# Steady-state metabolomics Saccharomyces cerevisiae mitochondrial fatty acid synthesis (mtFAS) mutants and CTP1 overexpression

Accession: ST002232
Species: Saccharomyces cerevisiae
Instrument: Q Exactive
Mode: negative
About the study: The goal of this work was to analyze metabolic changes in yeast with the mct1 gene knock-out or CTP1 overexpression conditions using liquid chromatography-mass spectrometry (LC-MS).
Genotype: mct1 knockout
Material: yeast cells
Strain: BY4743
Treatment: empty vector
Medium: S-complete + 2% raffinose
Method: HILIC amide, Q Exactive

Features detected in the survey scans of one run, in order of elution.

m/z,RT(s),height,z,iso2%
146.036,324,1.5e7,-,-
147.068,324,1.1e7,-,-
159.032,324,6.1e6,-,-
187.074,324,4.3e6,-,-
186.042,324,2.6e6,-,-
144.021,324,2.4e6,-,-
82.030,324,4.1e6,-,-
109.041,325,1.6e7,-,-
134.895,325,7.3e6,-,-
141.021,325,4.0e6,-,-
198.042,325,2.2e6,-,-
275.094,326,1.5e7,-,-
82.041,326,4.8e6,-,-
82.030,326,3.7e6,-,-
106.045,326,3.4e6,-,-
528.286,327,1.4e7,-,-
530.283,327,4.8e6,-,-
536.319,327,4.7e6,-,-
234.956,328,1.3e7,-,-
279.039,328,1.1e7,1,28
275.094,328,8.5e6,-,-
134.895,328,1.5e7,-,-
106.045,328,4.3e6,-,-
136.892,328,4.2e6,-,-
111.020,328,3.8e6,-,-
82.041,328,4.1e6,-,-
121.028,328,3.3e6,-,-
186.042,328,2.1e6,-,-
147.068,329,1.0e7,-,-
82.030,329,4.4e6,-,-
174.042,329,3.3e6,-,-
116.929,329,9.8e6,-,-
136.029,329,6.3e6,-,-
136.039,330,2.3e6,-,-
134.895,330,1.2e7,-,-
539.319,330,6.2e6,-,-
136.892,330,3.6e6,-,-
530.283,331,5.2e6,-,-
82.041,331,4.6e6,-,-
92.029,331,3.7e6,-,-
134.024,331,2.3e6,-,-
253.217,331,2.2e6,-,-
408.133,331,1.2e7,-,-
385.106,331,9.7e6,-,-
274.098,331,6.9e6,-,-
106.045,331,5.3e6,-,-
82.030,331,4.9e6,-,-
104.026,331,3.8e6,-,-
99.020,331,3.4e6,-,-
407.137,331,3.0e6,-,-
97.005,331,2.5e6,-,-
121.028,331,2.2e6,-,-
141.021,331,2.1e6,-,-
529.290,332,4.5e6,-,-
627.371,332,2.6e6,-,-
309.026,333,2.7e6,-,-
293.052,333,3.9e6,-,-
121.028,333,2.5e6,-,-
106.045,334,2.2e6,-,-
134.895,334,1.0e7,-,-
234.957,334,9.7e6,-,-
87.009,334,5.4e6,-,-
136.892,334,2.4e6,-,-
82.030,334,4.6e6,-,-
82.041,334,4.2e6,-,-
408.133,335,1.5e7,1,-
385.106,335,8.3e6,-,-
274.098,335,6.8e6,-,-
407.137,335,4.4e6,-,-
626.368,335,8.6e6,-,-
71.014,337,4.8e6,-,-
234.956,338,9.8e6,-,-
134.895,338,9.6e6,-,-
82.030,338,4.8e6,-,-
82.041,338,4.5e6,-,-
136.892,338,2.8e6,-,-
106.045,338,2.8e6,-,-
275.094,339,1.5e7,-,-
408.133,339,1.0e7,-,-
302.066,339,8.0e6,-,-
274.098,339,3.4e6,-,-
385.106,339,3.0e6,-,-
304.063,339,2.4e6,-,-
291.071,340,2.4e6,-,-
134.895,341,7.1e6,-,-
136.892,341,2.1e6,-,-
275.094,341,8.2e6,-,-
407.137,341,4.4e6,-,-
541.172,341,3.6e6,-,-
107.025,342,9.0e6,-,-
82.030,342,7.3e6,-,-
82.041,342,5.0e6,-,-
106.045,342,4.9e6,-,-
158.056,342,2.5e6,-,-
132.040,342,2.5e6,-,-
90.010,342,1.6e7,-,-
120.021,342,6.4e6,-,-
170.047,342,4.3e6,-,-
117.021,342,4.1e6,-,-
99.020,342,3.1e6,-,-
132.021,342,3.0e6,-,-
119.037,342,2.2e6,-,-
254.116,343,4.6e6,-,-
82.041,343,6.1e6,-,-
82.030,343,5.1e6,-,-
116.026,344,1.2e7,-,-
133.041,344,6.9e6,-,-
95.025,344,6.0e6,-,-
120.021,344,5.5e6,-,-
119.062,344,4.2e6,-,-
135.057,344,2.6e6,-,-
79.030,344,2.5e6,-,-
144.044,344,2.4e6,-,-
134.060,344,2.4e6,-,-
129.034,344,2.3e6,-,-
142.041,345,6.5e6,1,-
82.030,345,6.0e6,-,-
110.036,345,5.6e6,-,-
106.045,345,5.2e6,-,-
106.037,345,3.6e6,-,-
131.041,345,2.9e6,-,-
203.058,345,2.3e6,-,-
144.057,345,1.6e7,-,-
89.015,345,1.0e7,-,-
115.031,345,5.9e6,-,-
82.041,345,5.5e6,-,-
81.046,345,3.4e6,-,-
119.045,345,2.1e6,-,-
133.060,346,2.7e6,-,-
170.073,346,2.6e6,-,-
105.046,346,1.6e7,1,-
124.052,346,1.3e7,-,-
147.068,346,1.3e7,-,-
136.052,346,1.0e7,1,-
146.073,346,9.4e6,-,-
150.068,346,9.3e6,1,-
123.057,346,8.3e6,-,-
185.083,346,7.2e6,-,-
161.084,346,6.2e6,-,-
82.030,346,6.1e6,-,-
205.073,346,4.8e6,1,-
108.057,346,3.6e6,-,-
132.061,346,3.0e6,-,-
197.083,346,2.9e6,-,-
121.028,346,2.9e6,-,-
144.021,346,2.3e6,-,-
164.083,346,2.2e6,-,-
135.020,346,2.2e6,-,-
134.895,347,9.9e6,-,-
136.892,347,3.3e6,-,-
155.037,347,7.0e6,-,-
141.021,347,3.3e6,-,-
326.110,348,2.4e6,-,-
309.095,348,2.2e6,-,-
512.299,348,2.1e6,-,-
82.030,348,6.7e6,-,-
106.045,348,3.4e6,-,-
134.895,349,1.5e7,-,-
136.892,349,4.4e6,-,-
408.133,349,3.5e6,-,-
183.068,349,9.2e6,1,-
203.094,349,3.1e6,-,-
195.068,349,2.9e6,-,-
82.041,350,5.4e6,-,-
174.067,350,4.2e6,-,-
302.066,350,5.3e6,-,-
85.004,350,4.4e6,-,-
408.133,350,4.0e6,-,-
131.062,351,2.2e6,-,-
117.046,351,2.5e6,-,-
91.034,351,2.3e6,-,-
266.089,351,1.1e7,-,-
134.052,351,4.5e6,-,-
135.051,351,2.9e6,-,-
134.895,352,1.4e7,-,-
136.892,352,4.3e6,-,-
121.052,352,1.6e7,-,-
82.030,352,5.7e6,-,-
121.041,352,5.3e6,-,-
81.046,352,4.1e6,-,-
135.057,352,3.2e6,-,-
97.041,352,2.4e6,-,-
91.034,352,2.3e6,-,-
213.078,352,2.2e6,-,-
176.083,353,2.6e6,-,-
312.095,353,6.8e6,-,-
245.078,354,4.4e6,-,-
396.216,355,4.0e6,1,-
424.247,355,2.2e6,-,-
82.041,355,4.6e6,-,-
124.016,355,2.5e6,-,-
118.005,355,2.5e6,-,-
190.062,355,2.1e6,-,-
541.172,355,5.0e6,1,-
407.137,355,2.4e6,-,-
408.133,356,7.8e6,-,-
82.030,356,4.1e6,-,-
125.036,356,2.7e6,-,-
152.047,356,2.4e6,-,-
178.062,356,2.3e6,-,-
